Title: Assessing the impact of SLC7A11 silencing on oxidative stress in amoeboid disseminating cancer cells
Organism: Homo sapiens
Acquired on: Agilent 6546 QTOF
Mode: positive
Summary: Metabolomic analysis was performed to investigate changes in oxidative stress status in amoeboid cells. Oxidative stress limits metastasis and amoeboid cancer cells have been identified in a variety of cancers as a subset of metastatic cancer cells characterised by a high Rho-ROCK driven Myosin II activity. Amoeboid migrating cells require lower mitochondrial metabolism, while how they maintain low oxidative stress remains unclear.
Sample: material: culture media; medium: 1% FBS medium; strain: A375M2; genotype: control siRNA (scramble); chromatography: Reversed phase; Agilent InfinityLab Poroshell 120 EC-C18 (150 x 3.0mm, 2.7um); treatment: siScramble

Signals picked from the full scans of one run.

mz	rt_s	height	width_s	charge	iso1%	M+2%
267.143	416	2.1e4	6	1	17	-
290.121	416	1.7e4	5	-	-	-
137.045	416	1.4e4	7	-	-	-
312.104	416	1.0e4	4	-	-	-
220.035	416	9.9e3	6	-	-	-
113.070	416	6.8e3	10	-	-	-
615.915	416	5.4e3	6	-	-	-
351.120	417	3.1e4	6	1	18	-
238.117	417	2.5e4	6	1	20	-
284.122	417	2.4e4	6	1	15	-
482.214	417	2.0e4	6	1	23	-
417.971	417	1.4e4	5	-	-	-
363.152	417	1.2e4	5	-	-	-
532.193	417	1.2e4	5	-	-	-
226.043	417	1.1e4	6	-	-	-
385.134	417	9.6e3	4	-	-	-
335.142	417	8.0e3	5	-	-	-
466.237	417	7.9e3	6	-	-	-
593.932	417	5.9e3	5	-	-	-
302.121	417	5.8e3	7	-	-	-
395.989	418	3.6e4	5	1	12	-
260.195	418	2.6e4	4	-	-	-
117.056	418	1.7e4	5	-	-	-
410.039	418	1.6e4	8	1	22	-
427.179	418	1.4e4	7	1	25	-
601.967	418	1.3e4	6	-	-	-
108.080	418	1.3e4	5	-	-	-
137.085	418	1.2e4	5	-	-	-
586.001	418	1.1e4	7	-	-	-
585.095	418	8.8e3	4	-	-	-
220.027	418	7.8e3	5	-	-	-
607.980	418	7.4e3	7	-	-	-
135.067	418	7.1e3	6	-	-	-
380.011	418	6.1e3	5	-	-	-
101.038	418	5.6e3	4	-	-	-
739.982	418	5.6e3	6	-	-	-
783.945	418	5.4e3	5	-	-	-
199.052	419	2.5e4	7	-	-	-
247.073	419	1.9e4	6	-	-	-
579.985	419	1.9e4	7	-	-	-
404.023	419	1.6e4	7	1	20	-
449.160	419	1.5e4	8	-	-	-
330.200	419	1.4e4	6	-	-	-
201.068	419	1.2e4	6	-	-	-
320.071	419	1.0e4	6	-	-	-
524.188	419	8.9e3	6	-	-	-
288.073	419	8.4e3	5	-	-	-
126.000	419	8.4e3	5	-	-	-
491.141	419	7.4e3	5	-	-	-
288.105	419	7.3e3	7	-	-	-
151.982	419	7.3e3	6	-	-	-
277.029	419	6.1e3	6	-	-	-
357.185	419	5.7e3	5	-	-	-
755.950	419	5.5e3	4	-	-	-
169.096	420	3.2e4	6	1	12	-
237.083	420	5.7e3	12	-	-	-
675.137	421	6.6e3	5	-	-	-
213.085	421	6.1e3	13	-	-	-
143.080	422	3.8e4	8	1	8	-
326.130	422	2.7e4	6	1	20	-
508.013	422	2.7e4	7	1	24	-
276.093	422	2.4e4	6	-	-	-
587.199	422	2.3e4	5	1	29	-
355.141	422	2.3e4	5	-	-	-
304.148	422	2.1e4	5	-	-	-
182.043	422	1.7e4	6	-	-	-
254.111	422	1.6e4	7	-	-	-
603.165	422	1.5e4	5	-	-	-
174.122	422	1.4e4	4	-	-	-
249.053	422	1.2e4	5	-	-	-
661.994	422	1.2e4	7	-	-	-
470.056	422	1.1e4	6	1	40	-
523.979	422	9.7e3	6	-	-	-
668.009	422	9.1e3	6	-	-	-
266.079	422	9.1e3	7	-	-	-
779.124	422	9.0e3	4	-	-	-
311.151	422	8.0e3	6	-	-	-
136.038	422	7.8e3	7	-	-	-
801.107	422	6.4e3	5	-	-	-
250.101	422	6.3e3	8	-	-	-
151.046	422	6.2e3	7	-	-	-
311.072	422	5.7e3	4	-	-	-
699.937	422	5.5e3	8	-	-	-
795.092	422	5.5e3	4	-	-	-
220.067	423	3.7e4	5	-	-	-
441.162	423	3.2e4	5	1	22	-
492.046	423	1.9e4	5	-	-	-
683.975	423	1.4e4	6	-	-	-
514.028	423	1.1e4	7	-	-	-
152.031	423	9.7e3	8	-	-	-
609.182	423	9.7e3	4	-	-	-
705.957	423	9.4e3	6	-	-	-
529.994	423	9.0e3	7	-	-	-
124.036	423	9.0e3	8	-	-	-
425.186	423	8.4e3	5	-	-	-
102.054	423	7.8e3	6	-	-	-
108.043	423	7.7e3	7	-	-	-
763.161	423	7.3e3	5	-	-	-
689.989	423	7.0e3	6	-	-	-
727.939	423	6.6e3	5	-	-	-
244.127	423	6.3e3	7	-	-	-
277.089	423	6.3e3	8	-	-	-
228.085	424	1.1e4	5	-	-	-
554.172	424	1.1e4	5	1	29	-
184.059	424	6.1e3	7	-	-	-
510.147	424	5.8e3	4	-	-	-
574.120	425	2.9e4	6	1	31	18
115.074	425	7.2e3	8	-	-	-
230.137	425	6.9e3	23	-	-	-
229.117	426	1.1e4	7	-	-	-
471.020	426	8.1e3	8	-	-	-
656.962	426	7.5e3	7	-	-	-
107.059	426	6.0e3	6	-	-	-
317.119	427	3.8e4	6	1	19	-
237.131	427	2.9e4	6	-	-	-
168.062	427	2.5e4	5	-	-	-
164.080	427	2.0e4	6	-	-	-
136.086	427	1.9e4	6	-	-	-
108.055	427	1.3e4	6	-	-	-
146.080	427	1.2e4	6	-	-	-
134.070	427	1.2e4	6	-	-	-
111.054	427	1.2e4	7	-	-	-
423.145	427	1.0e4	7	-	-	-
193.106	427	9.4e3	9	-	-	-
139.049	427	8.9e3	6	-	-	-
207.122	427	8.6e3	6	-	-	-
325.086	427	8.4e3	5	-	-	-
138.102	427	5.7e3	5	-	-	-
155.068	427	5.4e3	4	-	-	-
124.086	428	2.4e4	8	1	10	-
123.078	428	2.4e4	6	-	-	-
170.091	428	2.1e4	6	-	-	-
176.970	428	1.9e4	6	-	-	-
401.163	428	1.7e4	6	1	27	-
251.148	428	1.1e4	7	-	-	-
176.080	428	8.0e3	7	-	-	-
104.070	428	7.9e3	5	-	-	-
122.026	429	3.3e4	5	-	-	-
404.024	429	3.2e4	5	1	20	-
158.959	429	2.7e4	6	-	-	-
126.000	429	2.5e4	5	-	-	-
109.075	429	1.8e4	8	-	-	-
199.070	429	1.8e4	6	-	-	-
120.010	429	1.5e4	5	-	-	-
100.021	429	1.3e4	5	-	-	-
146.059	429	1.1e4	6	-	-	-
284.123	429	1.0e4	7	-	-	-
238.117	429	9.7e3	6	-	-	-
277.029	429	9.3e3	5	-	-	-
403.226	429	7.2e3	5	-	-	-
426.004	429	6.7e3	4	-	-	-
793.895	429	5.8e3	4	-	-	-
617.931	429	5.5e3	5	-	-	-
320.071	430	3.8e4	5	-	-	-
151.982	430	2.2e4	5	-	-	-
323.130	430	2.0e4	6	-	-	-
601.966	430	1.7e4	6	-	-	-
755.948	430	1.3e4	5	-	-	-
586.000	430	1.3e4	6	-	-	-
153.065	430	1.2e4	19	-	-	-
427.179	430	1.1e4	5	-	-	-
777.928	430	9.9e3	6	-	-	-
564.009	430	9.1e3	5	-	-	-
217.062	430	8.5e3	5	-	-	-
769.089	430	8.2e3	5	-	-	-
449.161	430	7.9e3	6	1	35	-
799.909	430	7.1e3	6	-	-	-
761.963	430	6.7e3	6	-	-	-
739.980	430	6.5e3	4	-	-	-
113.070	430	6.4e3	10	-	-	-
623.948	430	5.9e3	6	-	-	-
535.116	430	5.7e3	4	-	-	-
144.101	431	2.1e4	6	-	-	-
410.039	431	2.1e4	8	1	20	14
648.126	431	1.3e4	6	-	-	-
311.151	431	1.2e4	10	1	24	-
109.004	431	1.2e4	8	-	-	-
607.981	431	6.7e3	7	-	-	-
783.942	431	5.7e3	6	-	-	-
355.141	432	1.9e4	10	1	37	-
294.151	432	8.9e3	8	-	-	-
301.141	433	3.6e4	6	1	15	-
439.110	433	2.7e4	5	1	23	-
481.002	433	2.7e4	7	1	16	-
165.030	433	2.6e4	8	-	-	-
249.082	433	1.9e4	9	-	-	-
511.194	433	1.8e4	4	1	32	-
283.067	433	1.7e4	5	-	-	-
432.235	433	1.7e4	5	-	-	-
555.159	433	1.7e4	7	-	-	-
527.163	433	1.6e4	5	1	30	-
725.104	433	1.6e4	5	1	28	-
354.148	433	1.6e4	6	-	-	-
326.130	433	1.5e4	9	-	-	-
656.964	433	1.4e4	7	-	-	-
549.143	433	1.4e4	5	-	-	-
465.031	433	1.2e4	6	-	-	-
747.086	433	1.1e4	4	-	-	-
110.974	433	1.1e4	15	-	-	-
533.169	433	1.1e4	5	-	-	-
545.246	433	1.0e4	5	-	-	-
771.267	433	1.0e4	5	-	-	-
285.164	433	1.0e4	6	-	-	-
678.946	433	9.9e3	6	-	-	-
423.133	433	9.7e3	4	-	-	-
414.152	433	9.3e3	5	-	-	-
483.136	433	9.1e3	6	-	-	-
658.256	433	8.7e3	4	-	-	-
308.064	433	8.3e3	6	-	-	-
821.242	433	7.9e3	4	-	-	-
246.127	433	7.7e3	16	-	-	-
304.148	433	7.6e3	9	-	-	-
463.115	433	7.0e3	4	-	-	-
769.070	433	6.9e3	7	-	-	-
436.977	433	6.8e3	8	-	-	-
499.086	433	6.8e3	7	-	-	-
753.106	433	6.6e3	7	-	-	-
700.927	433	6.3e3	9	-	-	-
775.085	433	6.1e3	6	-	-	-
396.895	434	1.9e4	8	-	-	-
256.163	434	1.6e4	12	1	21	-
418.877	434	1.6e4	7	-	-	-
703.125	434	1.5e4	5	1	35	-
443.043	434	1.3e4	8	1	31	-
374.913	434	1.2e4	55	-	-	-
414.994	434	1.2e4	8	-	-	-
201.111	434	1.2e4	12	-	-	-
307.063	434	9.4e3	4	-	-	-
502.983	434	9.1e3	6	-	-	-
741.071	434	6.4e3	5	-	-	-
352.145	434	5.7e3	5	-	-	-
183.101	434	5.6e3	9	-	-	-
221.090	435	1.9e4	7	-	-	-
508.998	435	9.6e3	9	-	-	-
433.166	435	8.7e3	8	-	-	-
327.114	435	7.7e3	4	-	-	-
753.098	435	6.4e3	9	-	-	-
285.030	435	5.8e3	6	-	-	-
416.113	435	5.4e3	4	-	-	-
228.104	436	2.9e4	21	-	-	-
203.080	436	2.3e4	6	-	-	-
157.075	436	1.4e4	7	-	-	-
270.058	436	9.2e3	7	-	-	-
731.120	436	7.4e3	8	1	36	-
529.124	436	7.3e3	6	-	-	-
158.128	436	6.7e3	7	-	-	-
271.061	436	5.7e3	17	-	-	-
193.095	437	4.0e4	6	-	-	-
250.136	437	2.9e4	5	-	-	-
487.016	437	2.7e4	8	1	14	-
317.069	437	1.4e4	6	-	-	-
311.053	437	1.1e4	6	-	-	-
258.114	437	1.1e4	5	-	-	-
170.091	437	9.9e3	5	-	-	-
662.977	437	9.8e3	6	-	-	-
158.080	437	8.6e3	9	-	-	-
583.151	437	6.9e3	5	-	-	-
557.119	437	6.6e3	6	-	-	-
493.031	437	5.6e3	5	-	-	-
249.053	437	5.6e3	5	-	-	-
277.137	438	3.1e4	4	1	18	-
196.124	438	2.9e4	16	-	-	-
262.163	438	2.7e4	5	-	-	-
123.078	438	2.0e4	5	-	-	-
579.985	438	1.7e4	5	-	-	-
320.071	438	1.5e4	5	-	-	-
166.071	438	1.3e4	7	-	-	-
231.132	438	1.3e4	6	-	-	-
404.023	438	1.2e4	5	-	-	-
142.031	438	8.0e3	4	-	-	-
266.110	438	7.7e3	6	-	-	-
125.070	438	7.5e3	14	-	-	-
305.118	438	7.0e3	6	-	-	-
190.069	438	6.3e3	6	-	-	-
124.075	438	5.8e3	13	-	-	-
401.164	438	5.6e3	6	-	-	-
129.073	438	5.6e3	19	-	-	-
168.062	439	3.8e4	5	-	-	-
199.052	439	3.6e4	5	1	12	-
247.083	439	3.6e4	8	-	-	-
213.122	439	2.3e4	13	1	15	-
142.085	439	1.9e4	14	1	18	-
169.132	439	1.8e4	13	-	-	-
122.026	439	1.8e4	6	-	-	-
295.059	439	8.1e3	16	-	-	-
273.142	439	7.7e3	9	-	-	-
146.059	439	6.4e3	8	-	-	-
213.084	439	5.7e3	5	-	-	-
601.966	439	5.7e3	7	-	-	-
153.039	440	8.7e3	10	-	-	-
186.074	440	7.8e3	7	-	-	-
378.174	441	1.1e4	10	1	24	-
196.915	441	1.0e4	12	-	-	-
132.064	441	9.8e3	7	-	-	-
292.125	441	9.0e3	6	-	-	-
434.209	441	7.8e3	10	-	-	-
245.147	442	1.8e4	11	1	14	-
153.101	442	1.7e4	14	-	-	-
496.967	442	9.6e3	21	-	-	-
285.036	442	7.0e3	18	-	-	-
454.178	442	6.7e3	4	-	-	-
265.115	442	6.0e3	6	-	-	-
101.070	442	5.5e3	27	-	-	-
157.096	443	2.9e4	5	-	-	-
155.080	443	2.7e4	21	-	-	-
634.983	443	2.2e4	6	1	15	-
239.032	443	1.9e4	7	-	-	-
217.117	443	1.8e4	6	1	17	-
139.085	443	1.8e4	6	-	-	-
439.110	443	1.2e4	4	-	-	-
703.124	443	1.1e4	5	-	-	-
259.072	443	1.0e4	9	-	-	-
213.068	443	9.7e3	6	-	-	-
380.092	443	7.2e3	8	-	-	-
672.929	443	7.2e3	7	-	-	-
150.054	443	7.1e3	8	-	-	-
311.118	443	6.2e3	14	-	-	-
175.085	444	2.8e4	6	-	-	-
158.058	444	2.5e4	6	-	-	-
159.064	444	2.2e4	6	-	-	-
109.004	444	1.5e4	8	-	-	-
144.101	444	1.1e4	5	-	-	-
176.089	444	6.6e3	14	-	-	-
108.043	444	6.3e3	15	-	-	-
165.030	445	3.0e4	7	-	-	-
320.094	445	1.5e4	7	-	-	-
297.099	445	1.1e4	8	-	-	-
182.056	445	9.7e3	7	-	-	-
337.145	445	7.6e3	7	-	-	-
135.029	445	5.6e3	7	-	-	-
167.080	446	3.7e4	15	-	-	-
285.079	446	3.7e4	13	1	13	-
152.055	446	3.1e4	7	-	-	-
291.098	446	1.8e4	11	1	17	-
151.060	446	1.5e4	8	-	-	-
455.025	446	1.5e4	12	-	-	-
243.121	446	1.0e4	15	-	-	-
279.069	446	9.2e3	11	-	-	-
103.020	446	7.4e3	14	-	-	-
195.097	446	7.3e3	13	-	-	-
525.187	446	5.6e3	10	-	-	-
477.007	446	5.6e3	11	-	-	-
177.101	447	3.0e4	10	-	-	-
616.254	447	2.5e4	5	1	30	-
194.102	447	1.8e4	7	-	-	-
240.082	447	1.3e4	7	-	-	-
471.038	447	8.6e3	6	-	-	-
122.059	447	6.7e3	16	-	-	-
110.008	447	5.5e3	32	-	-	-
156.064	448	3.6e4	6	-	-	-
460.982	448	3.5e4	14	1	14	-
311.053	448	2.1e4	6	-	-	-
285.020	448	2.1e4	14	-	-	-
317.069	448	1.6e4	6	-	-	-
662.978	448	1.3e4	6	-	-	-
211.142	448	1.1e4	5	-	-	-
508.996	448	1.1e4	6	-	-	-
557.117	448	8.5e3	4	-	-	-
160.041	448	8.1e3	14	-	-	-
445.005	448	7.0e3	9	-	-	-
524.962	448	6.7e3	6	-	-	-
493.029	448	6.7e3	4	-	-	-
684.954	448	6.6e3	4	-	-	-
156.010	448	6.4e3	15	-	-	-
583.151	448	5.9e3	4	-	-	-
229.062	448	5.9e3	14	-	-	-
133.063	448	5.6e3	9	-	-	-
199.096	449	2.3e4	4	-	-	-
186.057	449	1.8e4	14	-	-	-
636.945	449	9.8e3	14	-	-	-
245.084	449	8.6e3	5	-	-	-
531.085	449	7.7e3	6	-	-	-
445.078	449	7.6e3	9	-	-	-
293.042	449	6.6e3	26	-	-	-
154.046	449	6.4e3	6	-	-	-
666.234	449	6.4e3	5	-	-	-
283.126	449	5.9e3	31	-	-	-
423.097	450	4.0e4	7	1	19	11
137.045	450	4.0e4	8	-	-	-
300.154	450	3.6e4	6	1	20	-
392.119	450	2.9e4	7	1	18	-
305.083	450	2.5e4	8	1	22	-
675.291	450	1.4e4	4	-	-	-
197.988	450	1.4e4	14	-	-	-
147.077	450	1.2e4	5	-	-	-
112.075	450	1.2e4	5	-	-	-
222.069	450	1.0e4	6	-	-	-
191.080	450	9.7e3	7	-	-	-
409.124	450	9.6e3	15	-	-	-
231.067	450	9.4e3	6	-	-	-
391.114	450	8.5e3	14	-	-	-
658.240	450	7.2e3	4	-	-	-
174.055	450	6.4e3	8	-	-	-
398.201	450	6.2e3	8	-	-	-
146.070	450	6.1e3	4	-	-	-
173.080	450	6.1e3	5	-	-	-
262.114	451	2.3e4	5	-	-	-
162.054	451	1.4e4	8	-	-	-
282.891	451	7.9e3	22	-	-	-
169.096	452	3.0e4	6	-	-	-
